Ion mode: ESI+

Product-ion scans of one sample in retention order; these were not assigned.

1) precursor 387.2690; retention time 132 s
342.2710:4.9
341.2678:10.3
314.2778:8.9
299.1324:4.9
288.8672:6.8
287.8566:21.6
254.2059:10.5
172.0844:14.4
160.0773:18.8
159.0676:26.0
158.0629:100.0
157.0801:5.6
146.0639:8.3
143.0844:6.4
132.0852:8.1
132.0473:38.2
131.0740:15.5
130.0682:99.3

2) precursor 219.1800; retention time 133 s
219.1790:21.4
203.1487:100.0
187.1213:14.2
173.1075:22.2
147.0814:12.9
145.1069:24.0
133.1064:37.0
130.0668:16.0
129.0738:13.3
128.0675:13.2
128.0503:17.1
120.0986:13.0
119.0910:30.9
117.0733:31.7
105.0729:62.8
93.0751:17.6
91.0575:35.7
77.0412:20.2

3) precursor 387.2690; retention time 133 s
342.2673:8.1
341.2689:10.7
326.1303:4.5
287.8620:13.7
196.2129:4.0
160.0789:8.5
159.0663:4.3
158.0641:100.0
156.0412:6.4
132.0445:19.3
131.0690:11.6
131.0515:9.5
130.0683:60.6
120.0889:4.6
117.0675:4.2

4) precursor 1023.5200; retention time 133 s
1023.5312:100.0
912.4881:1.8
911.8602:2.0
911.4351:16.5
910.4427:44.0
822.4158:2.7
795.3966:2.0
781.4078:2.6
699.3295:1.8
651.3290:1.9
649.4520:2.8
641.3091:2.1
613.2960:4.0
560.2942:1.8
536.2571:4.3
416.2078:1.8
405.2146:2.7
292.1263:2.0

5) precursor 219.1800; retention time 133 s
204.1494:12.6
203.1451:100.0
158.9461:17.2
146.0699:31.0
145.1075:15.5
145.0708:15.0
133.1017:87.0
133.0511:13.5
132.0524:22.6
128.0671:13.5
127.0624:12.6
123.0809:12.3
121.1060:12.1
120.9586:16.7
119.0897:45.3
115.0546:12.3
104.0652:14.3
91.0567:12.8

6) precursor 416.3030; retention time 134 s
220.1830:10.5
219.1797:100.0
204.1507:4.9
203.1475:35.9

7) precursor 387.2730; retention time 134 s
289.8506:13.5
287.8706:10.4
287.8524:25.0
271.8517:13.3
269.8483:6.9
208.2131:6.9
187.0903:11.0
160.0812:13.1
159.0693:8.8
158.0638:100.0
146.0541:10.1
142.0683:12.0
132.0841:18.0
130.0703:90.8
128.0567:9.9
120.0834:12.9
93.0752:13.7
81.0714:9.6

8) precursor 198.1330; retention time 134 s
170.0676:7.8
158.0477:9.0
156.9957:11.8
156.9624:18.5
140.9546:16.3
138.9566:100.0
127.0589:11.6
122.9541:14.2
121.9383:8.3
96.9624:8.8
96.0486:8.5
91.0554:10.9
89.0471:8.5
88.9784:11.6
78.9907:10.9
72.9398:13.3
72.0870:8.8
71.9288:15.2

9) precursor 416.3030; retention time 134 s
220.1829:12.1
219.1801:100.0
203.1484:29.4

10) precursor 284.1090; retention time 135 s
185.0754:15.3
168.0666:7.8
167.0647:100.0
141.0559:4.7
140.0530:45.9

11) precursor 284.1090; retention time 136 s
185.0759:14.5
168.0680:9.6
167.0650:100.0
141.0545:4.8
140.0532:42.9

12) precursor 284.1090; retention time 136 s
185.0752:13.4
168.0670:8.2
167.0649:100.0
140.0534:47.2

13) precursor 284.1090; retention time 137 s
185.0766:19.0
168.0681:7.5
167.0643:100.0
141.0535:4.0
140.0539:39.2

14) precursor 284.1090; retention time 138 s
185.0749:18.4
168.0707:9.0
167.0650:100.0
141.0531:12.2
140.0518:47.5

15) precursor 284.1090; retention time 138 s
238.0983:4.1
185.0756:14.7
170.0673:5.7
168.0702:11.2
167.0646:100.0
141.0549:4.8
140.0529:46.5
115.0595:7.1

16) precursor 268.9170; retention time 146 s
267.1009:7.4
187.0705:7.8
185.0769:32.0
183.0973:6.8
181.9256:6.0
168.0767:10.9
167.0651:100.0
140.0499:22.9
137.0628:6.0
136.0679:51.1
120.0883:5.6
119.0384:36.9
113.0413:5.4
113.0326:6.8
110.0760:6.4
105.0343:8.2
104.0617:7.6
95.9702:7.4

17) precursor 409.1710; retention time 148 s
401.3211:40.3
350.8125:79.1
338.8691:100.0
336.8902:56.9
336.1476:54.2
321.3250:51.4
295.1771:36.1
294.1189:36.1
289.1193:45.8
255.1362:68.1
249.1406:51.4
207.1599:38.9
206.0876:79.1
193.0538:41.7
171.0810:44.4
168.1125:40.3
158.9520:37.5
71.0789:34.7

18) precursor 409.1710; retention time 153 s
409.1689:100.0
374.8704:3.6
356.8766:7.1
343.7610:8.8
338.8528:3.9
314.1754:3.5
309.8739:5.3
290.1096:11.3
249.1016:3.6
227.8913:3.5
221.0757:3.5
210.1200:3.9
206.0853:4.8
160.0618:5.4
146.0659:5.3
123.1125:3.5
108.0511:3.9
56.0468:4.1

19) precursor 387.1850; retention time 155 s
287.8552:10.5
106.0778:4.5
105.0730:100.0
103.0572:12.3

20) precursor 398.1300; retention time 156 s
204.1275:10.3
148.0663:13.0
137.0640:5.6
136.0662:100.0
135.0853:8.7
119.0417:5.0
98.9860:5.3

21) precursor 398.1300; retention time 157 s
204.1319:10.8
148.0630:17.8
137.0677:8.5
136.0654:100.0
135.0840:23.0
119.0394:4.5
107.0520:14.9
98.9885:11.1

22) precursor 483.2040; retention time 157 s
370.2245:67.8
338.2266:24.7
281.2057:80.9
251.1600:33.0
225.1445:100.0
224.1337:21.9
223.1270:28.9
198.1328:19.5
196.1165:69.1
196.0995:22.7
187.1344:19.0
183.0931:58.7
182.0878:31.8
170.0926:21.9
168.0813:38.5
155.0774:25.6
154.0678:19.0
130.0677:60.9

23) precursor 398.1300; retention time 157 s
204.1304:12.1
198.0683:5.6
148.0658:17.9
137.0713:6.9
137.0535:4.2
136.0660:100.0
135.0802:7.2
98.9820:18.3
94.0428:4.2

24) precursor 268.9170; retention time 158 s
258.1212:5.9
250.9812:6.4
244.9408:7.1
228.2420:5.7
198.9404:5.3
178.0840:7.1
172.0755:5.3
170.9041:5.7
153.9986:5.5
153.0618:5.5
144.9362:7.5
138.0635:7.5
137.0652:12.1
136.0631:100.0
124.1004:6.6
123.0960:6.4
119.0395:16.0
116.0388:5.3

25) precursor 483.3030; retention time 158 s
370.2212:41.4
338.2337:17.6
282.2077:21.3
281.2072:69.7
225.1426:100.0
224.1396:27.2
213.1474:31.1
212.1203:17.6
208.1184:18.4
198.1299:23.6
197.1177:26.5
196.1117:67.3
195.0946:41.5
183.0939:19.8
182.0888:29.7
156.0872:28.2
155.0693:17.9
130.0679:56.7

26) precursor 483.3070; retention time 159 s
370.2213:38.5
338.2317:33.5
281.2071:41.6
252.1656:16.4
226.1475:16.0
225.1434:100.0
223.1242:17.6
212.1325:19.7
211.1257:32.6
198.1333:16.9
197.1080:20.1
196.1158:37.3
195.0956:28.4
183.0913:24.8
182.0866:28.1
170.0980:18.1
156.0879:33.0
130.0685:61.0

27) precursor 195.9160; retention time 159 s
181.0939:11.6
168.0860:9.2
156.9692:9.6
138.9553:100.0
128.0720:10.8
122.8796:22.4
120.9384:9.2
116.9789:10.4
115.0577:10.8
109.9705:33.0
108.0599:18.0
91.0588:9.2
90.9522:33.6
82.0360:11.2
80.9789:11.2
72.9891:38.4
72.9422:9.2
70.0714:12.4

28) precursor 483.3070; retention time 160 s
370.2145:59.8
338.2436:33.3
281.2082:71.0
252.1633:21.6
225.1446:100.0
224.1350:18.3
213.1345:20.4
197.1147:17.1
196.1186:42.2
184.1142:44.4
183.0977:25.2
182.0887:16.6
170.0983:24.8
169.0715:19.6
168.0865:23.3
156.0876:36.3
130.0676:64.5
129.0735:24.1

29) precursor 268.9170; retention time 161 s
252.0999:6.2
238.0659:8.3
226.9223:5.5
224.0328:6.0
200.0580:6.0
195.1105:6.8
140.0215:18.2
136.0932:5.5
136.0626:100.0
119.0375:26.0
80.0492:7.0
78.9911:6.8
71.0877:6.0

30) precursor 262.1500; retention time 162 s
262.1489:31.3
248.1284:6.4
247.1241:46.9
246.1173:100.0
232.1047:14.9
203.1340:11.3
202.1273:4.1
188.1126:9.6
187.1005:19.0
186.0934:11.7
173.0850:6.1
172.0776:9.1
146.1003:6.7
145.0663:5.2
115.0987:6.1
